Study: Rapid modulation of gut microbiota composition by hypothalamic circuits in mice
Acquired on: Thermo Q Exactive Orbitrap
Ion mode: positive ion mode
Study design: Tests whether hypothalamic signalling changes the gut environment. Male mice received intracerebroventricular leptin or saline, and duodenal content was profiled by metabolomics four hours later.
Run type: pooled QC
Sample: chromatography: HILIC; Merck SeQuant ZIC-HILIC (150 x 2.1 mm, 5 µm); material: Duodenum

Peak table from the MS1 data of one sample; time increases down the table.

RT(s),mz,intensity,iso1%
1556,199.9752,2.4e5,-
1556,277.9216,1.0e5,-
1556,96.0574,6.1e4,-
1556,218.9809,4.1e4,-
1556,267.9623,3.5e4,-
1556,109.0761,2.7e4,-
1556,159.1239,2.7e4,-
1559,134.9664,4.0e4,-
1559,146.0600,2.6e4,-
1566,76.0393,8.8e5,-
1566,72.0808,3.9e5,-
1566,61.0399,2.5e5,-
1566,189.1232,1.5e5,-
1566,175.1075,8.5e4,-
1566,215.1389,8.0e4,-
1566,213.1231,4.9e4,-
1566,192.0765,4.3e4,-
1566,292.2265,4.2e4,-
1566,227.1388,4.2e4,-
1566,118.0661,4.2e4,-
1566,202.1801,4.0e4,-
1566,170.0811,3.5e4,-
1566,152.0540,2.7e4,-
1566,145.0971,2.6e4,-
1569,84.0574,5.0e5,-
1569,141.1134,4.2e5,-
1569,250.9027,8.5e4,-
1569,124.0869,3.4e4,-
1569,106.0394,2.7e4,-
1569,183.9651,2.7e4,-
1569,352.2955,2.5e4,-
1572,74.0964,1.2e6,-
1572,130.1590,6.5e5,-
1572,83.0409,1.5e5,-
1572,241.0016,1.4e5,-
1572,114.0628,8.1e4,-
1572,183.9887,6.4e4,-
1572,199.9171,3.6e4,-
1572,232.9884,3.0e4,-
1575,141.9581,7.2e4,-
1575,240.9435,5.0e4,-
1579,79.9897,5.1e5,-
1579,224.0115,1.6e5,-
1579,127.0324,2.7e4,-
1582,72.0808,3.4e5,-
1582,83.0399,1.9e5,-
1585,66.0340,2.3e5,-
1585,293.8955,6.4e4,-
1585,211.9518,4.3e4,-
1585,139.1229,2.5e4,-
1588,104.0705,9.6e5,-
1588,95.0633,5.4e4,-
1588,154.0722,2.8e4,-
1591,76.0393,8.1e5,-
1598,79.0291,6.2e5,-
1598,83.0800,1.7e5,-
1598,110.0599,7.1e4,-
1598,105.9534,3.4e4,-
1598,65.0262,2.8e4,-
1601,60.0446,2.4e5,-
1601,114.0704,8.9e4,-
1601,82.0527,8.0e4,-
1601,138.9953,7.9e4,-
1601,257.9336,4.4e4,-
1601,171.1127,2.6e4,-
1604,61.0399,2.6e5,-
1604,114.0339,3.4e4,-
1604,166.0805,3.0e4,-
1604,334.8216,2.7e4,-
1604,202.1548,2.6e4,-
1607,72.0808,3.8e5,-
1607,60.0810,2.8e5,-
1607,81.0639,5.7e4,-
1607,123.0995,3.5e4,-
1607,252.8998,2.9e4,-
1607,214.1184,2.7e4,-
1607,121.0840,2.6e4,-
1607,376.3414,2.5e4,-
1611,84.0807,7.7e5,-
1611,84.0574,5.2e5,-
1611,83.0805,1.9e5,-
1611,223.9882,1.5e5,-
1611,96.0573,5.2e4,-
1611,81.0490,3.9e4,-
1611,216.1957,3.1e4,-
1611,348.0697,3.0e4,-
1611,168.1131,2.7e4,-
1611,145.1083,2.5e4,-
1614,74.0964,9.7e5,-
1614,123.0552,6.5e5,-
1614,61.0399,3.2e5,-
1614,213.9827,2.3e5,-
1614,172.9562,2.0e5,-
1614,208.9182,1.9e5,-
1614,110.0200,1.7e5,-
1614,232.9115,8.7e4,-
1614,82.0526,7.4e4,-
1614,266.8766,4.2e4,-
1617,76.0393,8.2e5,-
1617,74.0601,4.4e5,-
